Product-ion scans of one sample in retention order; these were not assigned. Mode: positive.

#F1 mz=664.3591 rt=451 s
m/z Int.
111.0817 5
112.1117 5
149.0594 3
153.0921 3
154.0472 3
205.0861 8
208.1012 4
211.1094 8
219.1356 3
221.1155 3
236.1270 6
237.1131 5
255.0969 9
275.1660 4
279.1087 5
304.1506 4
307.1392 10
322.1636 100
664.3539 20

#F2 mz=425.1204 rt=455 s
m/z Int.
103.0509 8
108.0860 12
109.0636 100
119.0493 30
125.0581 8
127.0737 30
133.0994 17
135.0810 12
143.0839 9
145.1013 16
147.0422 34
155.0702 14
158.1074 16
159.0823 9
173.1306 12
189.0508 14
199.1142 11
215.2175 10
218.1492 13
229.0456 11
362.0920 8
367.1105 11

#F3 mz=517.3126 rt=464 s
m/z Int.
107.0851 47
109.0650 33
121.0996 100
131.0837 30
135.0784 48
147.0446 31
149.0946 72
151.1093 51
164.1056 35
176.1201 47
188.0706 46
209.1321 30
215.1063 56
225.1642 31
237.1675 29
241.1570 32
257.1334 30
277.1085 27
278.1626 31
333.2201 44
369.2386 32
405.2424 69

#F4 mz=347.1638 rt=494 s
m/z Int.
105.0700 26
106.0745 21
109.0646 62
119.0838 100
131.0498 31
134.9857 18
135.0098 18
135.0810 21
136.1207 64
136.8680 33
137.0945 35
140.9629 31
147.1199 17
149.0971 42
151.9775 42
155.0142 18
171.1146 72
173.1337 60
189.0204 19
198.0613 16
243.0135 23
330.2787 28

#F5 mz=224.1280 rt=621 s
m/z Int.
103.0527 100
119.0499 21
120.0556 14
182.0650 3

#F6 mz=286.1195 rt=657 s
m/z Int.
115.0517 14
123.1197 16
145.0980 9
154.0773 15
155.0860 12
161.0551 11
161.8809 16
166.0756 11
168.0553 35
179.0462 29
183.0822 12
196.0517 100
197.0584 10
202.0661 10
207.0446 28
211.0747 59
213.0530 21
224.0814 10
225.0864 9
227.0338 20
228.0780 10
242.0548 27

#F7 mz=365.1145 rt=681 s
m/z Int.
107.0857 100
108.0787 20
111.0780 12
115.0628 16
118.0666 22
119.0840 18
130.0566 54
130.0707 29
137.0622 12
146.1029 17
147.1157 30
152.0840 45
153.0662 9
161.0944 30
177.0901 21
225.1642 20
235.1444 20
241.1569 14
250.1567 9
281.0416 34
293.0777 24
309.0747 13

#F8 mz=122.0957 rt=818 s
m/z Int.
106.0647 100
107.0712 26
120.0786 34

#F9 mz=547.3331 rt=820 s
m/z Int.
111.0434 100
135.1158 5
136.9933 4
194.9991 24
251.0255 5
269.0359 11

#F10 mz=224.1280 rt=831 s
m/z Int.
103.0525 100
105.0700 15
113.9382 10
117.0631 12
119.0495 63
121.0303 3
136.0522 17

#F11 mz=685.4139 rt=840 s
m/z Int.
109.0977 3
121.0654 3
125.0947 4
127.0374 4
132.0893 3
137.0946 3
138.1336 5
147.1154 3
149.0974 3
171.1006 4
185.1332 4
211.0936 5
223.1430 4
241.0705 3
313.2710 7
317.2055 4
335.1796 6
417.2605 3
429.1727 60
497.3075 17
523.3593 5
685.4124 100

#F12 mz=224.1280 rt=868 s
m/z Int.
102.0440 3
103.0545 100
119.0468 29
120.0554 26
121.0613 17
209.0929 6

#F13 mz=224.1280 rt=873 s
m/z Int.
102.0443 11
103.0529 100
108.0601 5
119.0485 64
120.0556 58
126.0523 24
136.0514 31
154.0680 9
166.0776 11
179.0795 28
196.1103 16

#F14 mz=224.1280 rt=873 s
m/z Int.
103.0534 100
119.0462 30
120.0563 62
148.0696 5
165.0683 18

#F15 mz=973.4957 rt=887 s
m/z Int.
115.0300 9
115.0739 6
121.0994 7
145.0614 4
152.1565 7
159.1172 10
161.1332 6
163.1460 5
169.1209 4
175.1099 6
196.1182 9
207.0999 5
241.1576 11
264.2380 8
335.1718 5
381.1797 4
383.1987 12
501.3936 11
553.2581 4
571.2712 14
613.2787 68
973.4945 100

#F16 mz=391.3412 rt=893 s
m/z Int.
105.0340 6
107.0848 4
119.0876 3
121.0282 5
133.0974 10
149.0224 100
151.0729 7
157.1011 13
173.1279 10
175.0133 4
183.1160 5
209.1003 6
237.1632 4
248.1595 4
266.1635 9
277.1602 7
289.1201 6

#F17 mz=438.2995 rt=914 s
m/z Int.
107.0490 3
109.1009 5
123.0445 4
132.0864 6
160.0737 4
160.9985 5
173.0550 4
173.1332 5
184.1139 3
202.0871 6
214.0864 62
228.0675 5
228.1010 14
240.1011 100
256.0967 4
268.1324 3
280.1297 8
282.1495 3
308.1575 4

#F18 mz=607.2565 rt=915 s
m/z Int.
119.0839 4
124.1123 4
253.1552 6
388.1677 4
402.1762 4
403.1885 5
407.1864 4
435.1778 8
460.2255 6
461.2332 5
467.2076 6
503.2429 4
519.2380 6
522.2222 10
533.2534 75
534.2199 5
535.2690 19
547.2321 100
549.2094 11
575.2308 9
579.2587 10
607.2527 80

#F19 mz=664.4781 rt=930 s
m/z Int.
105.0660 37
109.0976 30
115.0772 39
123.1127 47
124.0465 40
133.1005 26
137.0583 77
151.0880 24
153.1262 67
159.1168 47
163.1147 26
173.0959 26
184.0720 31
205.0458 28
231.1747 34
249.1837 68
263.1648 27
268.0684 27
277.1781 100
395.3271 27
440.2013 32
664.4704 27

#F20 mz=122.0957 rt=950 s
m/z Int.
106.0643 100
107.0705 38
120.0781 34
122.0944 76

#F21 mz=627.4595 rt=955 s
m/z Int.
105.0695 51
107.0855 75
109.0647 47
109.1010 85
119.0840 63
121.0994 58
125.0960 60
131.0694 73
131.0853 90
133.0999 83
145.1014 48
147.0781 76
157.1008 53
177.1263 62
199.1439 56
207.0307 60
213.1604 49
223.0589 47
263.2332 67
266.9968 100
355.0689 100
627.4548 71

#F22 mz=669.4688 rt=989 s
m/z Int.
109.0632 8
116.0601 12
119.0839 15
125.1300 14
137.0581 11
185.1191 9
186.1318 12
198.1490 12
267.1121 11
284.2643 11
285.1831 11
291.1588 19
333.2043 46
385.1842 16
387.2155 14
389.2315 32
399.3588 9
403.1313 8
461.3601 10
551.4056 8
633.4095 9
669.4661 100

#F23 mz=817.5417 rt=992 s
m/z Int.
123.1203 6
163.0750 9
166.1399 7
171.1142 18
189.1626 7
199.1450 5
237.1642 6
241.1946 15
345.2221 11
354.3125 6
389.2512 7
417.2534 6
431.3171 9
486.3890 10
521.3075 11
523.3188 5
537.3058 13
538.3007 5
539.2997 6
647.4562 6
773.5707 7
817.5370 100

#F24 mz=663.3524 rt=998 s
m/z Int.
111.0789 6
119.0839 5
121.0994 7
130.0671 3
239.1639 3
289.1777 3
333.2390 3
383.1361 6
383.2190 4
431.1805 3
439.2003 3
495.2651 11
502.2683 3
519.2302 4
533.2526 4
575.2982 4
592.2675 23
593.2690 3
603.3311 32
634.3167 6
645.3378 5
663.3522 100

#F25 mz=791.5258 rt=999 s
m/z Int.
147.1157 3
161.1339 2
163.1116 3
175.1439 4
213.1636 4
277.2125 3
306.2794 3
313.2762 2
316.0984 3
317.2111 2
325.2287 2
375.1191 2
376.1154 3
420.1627 5
494.1861 2
497.3070 11
513.2035 2
535.2869 18
609.2722 2
629.4833 3
721.4594 3
791.5243 100

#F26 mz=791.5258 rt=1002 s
m/z Int.
107.0883 2
108.0888 1
111.0453 3
125.0932 6
147.0822 3
155.1058 3
184.0724 2
199.1473 5
209.1294 3
235.1658 5
254.1603 3
299.1995 2
315.1005 2
381.3472 2
386.3181 4
422.1694 2
442.2922 2
497.3059 12
535.2872 10
537.2990 2
737.6132 2
791.5231 100

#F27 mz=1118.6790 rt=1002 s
m/z Int.
109.0976 14
115.0771 11
117.0554 9
127.0370 41
145.0476 14
153.1304 13
163.0590 66
259.2041 9
261.2208 45
269.2121 9
322.1995 11
333.2390 11
335.2557 71
337.2728 100
339.2808 9
349.2340 14
542.4072 15
545.4153 16
597.4826 9
615.4916 58
773.5509 12
831.6202 15

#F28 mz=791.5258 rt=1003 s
m/z Int.
127.0758 4
133.1005 6
137.0920 4
163.0632 10
171.1144 6
185.0392 4
189.1626 7
213.1645 8
250.0638 3
283.2366 4
317.2061 4
319.1902 6
333.2414 6
348.1317 4
479.1845 4
493.3219 4
497.3068 13
523.3663 3
535.2888 17
594.4274 4
741.2234 4
791.5230 100

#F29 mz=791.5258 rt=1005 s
m/z Int.
105.0696 33
121.0994 15
125.0961 13
147.1199 18
163.0750 14
213.1080 16
225.1645 10
263.2006 9
325.2100 11
336.1339 3
407.1533 2
444.3175 9
489.1989 4
497.3068 13
535.2809 12
597.4493 3
755.3904 17
755.5988 16
791.5222 100

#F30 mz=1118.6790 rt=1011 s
m/z Int.
121.0648 26
127.0360 31
145.0515 32
150.0995 22
163.0618 18
165.1298 14
271.0816 16
276.2053 33
293.2089 18
295.1826 12
319.2576 25
327.2643 21
335.2552 79
337.2719 100
339.3015 11
369.2384 35
394.1859 15
423.2281 19
597.4850 14
615.4969 64
621.3436 11
623.4529 13

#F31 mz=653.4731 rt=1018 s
m/z Int.
111.0416 26
119.0875 16
125.0965 100
135.1142 31
161.1313 20
173.1323 26
179.1774 5
259.0543 53
277.2524 30
337.2712 11
635.5134 30
653.4713 55

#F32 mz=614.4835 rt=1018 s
m/z Int.
110.1046 43
111.1145 21
119.0841 76
128.0714 25
133.1038 30
135.1150 44
136.0723 15
146.1027 18
168.0797 37
171.1140 38
174.0530 26
188.1474 18
197.1266 100
245.1929 10
296.2407 16
313.1608 22
313.2154 9
333.2012 12
342.1233 15
479.3945 10
498.4083 37
614.4858 28

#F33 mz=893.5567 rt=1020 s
m/z Int.
113.0587 50
125.0993 14
153.0919 18
169.1569 36
181.0448 28
197.0797 30
246.1306 7
280.2345 15
283.1492 6
381.3129 14
473.3182 21
641.3655 13
839.5449 16
893.5561 100

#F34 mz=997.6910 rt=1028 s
m/z Int.
111.0669 5
123.0781 4
135.1183 8
137.1348 3
145.1015 8
165.1238 6
194.1679 5
273.1405 5
277.0855 4
282.2483 6
345.1450 10
492.3770 3
685.4565 12
997.6907 100

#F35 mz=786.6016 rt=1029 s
m/z Int.
111.1145 25
133.1006 56
135.1174 51
154.0945 56
187.1141 29
189.1626 26
217.1929 28
225.1590 50
235.2034 63
240.1807 37
243.2121 29
260.2361 100
261.2195 42
277.2068 62
278.2491 38
283.2075 56
296.2586 39
313.2706 49
328.3222 23
606.5479 93
727.3718 39
750.5915 29

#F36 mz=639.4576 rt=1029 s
m/z Int.
119.0833 38
145.1015 7
147.0782 10
149.0558 7
149.0969 17
151.0748 13
151.1510 20
164.0831 12
165.0902 100
165.1210 7
175.9916 11
177.0941 6
179.1056 12
191.1028 4
203.1065 44
205.1195 18
217.1188 6
219.1356 6
231.1016 8
231.1344 11
278.2145 8
302.0887 4

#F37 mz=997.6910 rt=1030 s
m/z Int.
185.1145 19
193.0481 8
207.0999 6
239.1960 12
246.2299 10
253.1855 23
259.2047 9
277.2121 9
341.2447 5
350.2895 19
360.1223 10
387.2088 4
407.2998 2
685.4651 15
997.6916 100

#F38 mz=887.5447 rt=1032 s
m/z Int.
128.0129 38
149.1349 53
153.0876 5
179.1010 26
191.1410 29
237.1632 73
275.2016 19
437.2102 16
445.2635 19
447.2851 12
463.2636 19
547.2336 43
642.5392 24
700.5345 12
787.5656 30
833.5654 38
869.6608 14
887.5435 100

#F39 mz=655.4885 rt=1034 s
m/z Int.
123.0846 9
129.0672 69
191.1036 5
203.1783 8
241.1891 17
243.0666 19
251.1584 11
331.1512 21
435.3543 21
551.4124 32
655.4871 100

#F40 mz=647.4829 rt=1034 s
m/z Int.
107.0849 26
108.0817 21
111.0416 5
115.0567 6
165.0900 21
175.1118 14
201.0894 11
299.2412 8
313.2827 11
333.2990 7
335.2180 43
335.2615 9
364.2530 23
405.2790 9
467.2578 7
507.3641 16
533.3759 16
647.4822 100

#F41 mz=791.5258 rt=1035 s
m/z Int.
185.0768 14
190.1284 15
214.1136 11
219.1371 3
295.1706 11
313.2705 8
376.1191 12
390.1335 14
497.3098 35
497.3607 18
535.2850 26
557.4783 4
791.5246 100

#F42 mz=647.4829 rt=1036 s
m/z Int.
109.0618 11
121.0994 12
205.1591 11
221.1155 4
235.1590 5
275.2011 5
307.1389 11
335.2176 39
391.2397 8
507.3593 6
533.3795 6
547.4025 10
591.3633 7
647.4805 100

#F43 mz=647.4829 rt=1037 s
m/z Int.
109.1012 18
119.0839 23
121.0994 60
161.0949 9
165.0677 11
239.1479 12
313.2668 7
335.2188 100
343.2977 14
479.2184 14
535.2921 23
647.4795 83

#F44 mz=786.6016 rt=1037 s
m/z Int.
133.1018 24
135.1213 3
147.1159 16
150.1261 8
158.0936 13
193.0865 15
205.1220 7
251.1639 16
273.1518 4
277.2130 17
278.2434 31
279.2303 22
296.2632 13
361.2451 6
370.3326 9
408.3775 7
450.4302 6
522.3056 11
570.5151 19
588.5353 11
606.5439 100

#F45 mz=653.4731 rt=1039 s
m/z Int.
109.0615 5
135.1145 5
163.0792 27
175.1122 31
179.0677 27
181.1192 7
209.1152 26
277.2071 21
343.2168 30
409.3398 31
415.1516 8
617.4460 16
625.5214 16
653.4729 100

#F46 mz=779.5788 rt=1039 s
m/z Int.
147.1162 16
149.0935 27
161.1332 18
165.0912 100
177.0927 10
187.1449 21
203.1783 18
205.1197 26
217.1236 19
221.1365 21
231.1747 15
239.1762 31
241.1571 11
277.1773 32
279.1379 13
299.1994 13
369.2383 11
463.3008 16
481.2940 22
497.2849 10
523.2959 22
779.5807 14

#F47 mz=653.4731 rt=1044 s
m/z Int.
107.0883 4
156.0787 6
159.0738 11
165.0900 4
179.1426 9
210.1559 4
300.2833 19
305.1549 4
315.1003 14
317.2173 8
320.2340 2
373.2278 9
429.3680 6
435.3484 3
653.4710 100

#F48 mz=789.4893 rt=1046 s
m/z Int.
119.0839 19
124.9993 18
125.0602 15
155.0827 14
209.1247 13
233.2251 18
279.2361 16
315.1886 7
324.1759 5
351.1572 100
379.1555 21
408.1585 13
415.2365 8
421.2859 9
423.1780 30
424.1453 25
439.1714 34
451.1705 8
492.1702 13
510.1868 43
511.1944 45
550.5139 29

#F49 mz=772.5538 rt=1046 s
m/z Int.
109.0650 19
111.0782 17
111.1145 15
125.0968 21
136.0567 13
139.1108 100
149.0940 52
165.0855 22
167.1441 19
171.1367 28
184.0722 90
189.1626 15
195.0032 21
195.1373 47
209.1174 33
227.1609 15
259.1991 14
312.1211 13
367.1884 16
401.3083 12
605.4183 13
655.4589 64

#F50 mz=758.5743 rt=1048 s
m/z Int.
121.1001 14
123.0819 6
147.1154 20
229.1188 16
233.2240 11
264.2605 19
265.1774 21
294.1440 11
306.3162 24
310.3102 22
319.1598 10
324.3211 13
326.9580 19
333.1633 5
342.3384 33
440.3615 8
463.3156 10
476.2191 10
501.3161 5
532.4959 5
550.5170 100
564.5367 9

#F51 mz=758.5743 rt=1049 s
m/z Int.
111.0805 39
123.1132 6
135.1168 58
136.0603 6
143.0806 9
184.0730 12
269.0422 13
306.3155 69
324.3263 43
345.1282 20
366.1293 13
400.2835 39
449.2172 8
480.3465 13
482.3716 4
550.5172 100
564.5284 31
705.5479 4

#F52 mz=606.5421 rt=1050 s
m/z Int.
107.0848 31
109.1014 43
110.0602 19
123.1126 46
145.1016 100
146.1029 36
147.1241 4
151.1093 47
201.1629 26
248.2365 26
260.2352 19
278.2472 9
294.1105 32
350.2377 15

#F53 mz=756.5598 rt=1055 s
m/z Int.
130.1575 18
133.0999 40
164.1142 12
184.0763 13
189.0866 16
348.2219 6
394.2885 6
411.3542 19
421.2032 5
431.3181 8
445.3438 11
470.3624 12
721.4687 4
738.4998 10
756.5527 100

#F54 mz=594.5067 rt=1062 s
m/z Int.
107.0825 44
113.0947 11
119.0842 13
121.0994 27
135.1142 16
137.1350 11
141.1265 18
152.1530 7
153.1259 50
158.0420 15
169.1572 16
177.1287 7
183.1364 100
193.1586 15
195.1374 7
203.1059 19
233.2234 12
251.2376 37
279.2303 16
462.2299 7
534.2551 36
565.2354 8

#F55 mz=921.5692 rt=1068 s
m/z Int.
108.0924 9
121.0994 10
289.1788 11
383.3287 8
493.2547 8
565.2380 14
566.2540 6
583.2499 17
593.2564 13
603.5399 4
625.2590 25
642.2601 26
643.2706 100
921.5583 21

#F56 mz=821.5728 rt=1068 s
m/z Int.
219.1356 19
301.2121 29
525.3330 18
537.2986 43
561.3049 11
645.5238 3
761.5975 25
821.5712 100

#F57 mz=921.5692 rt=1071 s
m/z Int.
133.1005 18
281.1898 14
299.2532 25
308.2184 23
467.3034 6
574.4781 32
583.2616 17
592.2623 23
606.5419 27
625.2592 9
642.2601 51
643.2754 100
715.5101 26
835.5950 10
838.5976 15
885.6382 27
921.5820 89

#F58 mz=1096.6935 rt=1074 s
m/z Int.
109.1024 24
111.1149 11
127.0377 23
144.0654 21
145.0479 30
146.0501 24
151.1093 15
151.1467 19
163.0614 26
177.1643 6
229.1450 6
239.2379 10
263.2337 34
293.2434 12
313.2709 94
337.2735 100
575.4995 58
1033.6963 4
1096.6949 14

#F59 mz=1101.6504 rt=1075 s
m/z Int.
151.1114 35
331.1911 14
351.1972 19
351.3448 12
626.4470 9
901.6142 7
1101.6454 100

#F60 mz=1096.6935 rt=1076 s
m/z Int.
127.0408 15
145.0474 17
163.0580 22
163.1468 14
189.1628 5
263.2387 10
313.2730 100
337.2744 41
575.5002 27
1059.7794 6
1096.6964 4

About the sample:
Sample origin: Oldenlandia diffusa
Mass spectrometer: 6545 Q-TOF LC/MS
Study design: Herbal medicine extract of Oldenlandia diffusa (BHSSC) was prepared with 50% ethanol and profiled by LC-Q-TOF in positive ion mode. Five replicate data-dependent acquisition runs are provided with no comparison groups.
Preparation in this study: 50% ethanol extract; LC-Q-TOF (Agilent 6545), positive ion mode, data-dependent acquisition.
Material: herbal medicine (traditional Chinese medicine) extract
Extract: 50% ethanol
Study: TCM BHSSC 50% EtOH extract Positive ion data
Keywords: TCM, 50% EtOH extract
Accession: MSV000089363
